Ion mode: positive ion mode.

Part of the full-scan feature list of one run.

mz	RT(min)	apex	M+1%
767.455	15.65	4.9e1	-
716.515	15.65	4.6e1	-
282.276	15.65	4.4e1	-
489.340	15.65	4.1e1	-
675.429	15.65	3.7e1	-
531.405	15.65	3.7e1	42
170.094	15.65	2.9e1	-
445.315	15.65	2.6e1	-
108.908	15.66	9.1e1	-
731.439	15.66	9.0e1	-
807.499	15.66	3.4e1	-
803.509	15.66	2.4e1	-
384.338	15.67	4.6e1	-
607.293	15.67	3.1e1	-
733.449	15.68	8.2e1	-
620.254	15.68	5.6e1	-
691.404	15.68	5.1e1	-
622.266	15.68	4.2e1	-
102.076	15.68	4.1e1	-
338.342	15.68	3.8e1	-
736.469	15.68	3.4e1	-
765.440	15.68	3.4e1	-
729.444	15.68	2.9e1	-
399.316	15.68	2.6e1	-
714.476	15.69	8.7e1	-
674.438	15.69	8.3e1	-
734.435	15.69	3.6e1	-
638.287	15.69	3.5e1	-
731.427	15.69	7.5e1	-
431.250	15.70	7.2e1	-
796.572	15.70	6.4e1	-
184.985	15.70	3.2e1	-
817.506	15.71	3.3e1	-
381.244	15.71	2.3e1	-
637.262	15.72	9.0e1	48
621.276	15.72	8.5e1	-
714.463	15.73	8.8e1	-
316.199	15.73	2.3e1	-
270.278	15.73	2.3e1	-
497.420	15.74	2.6e1	-
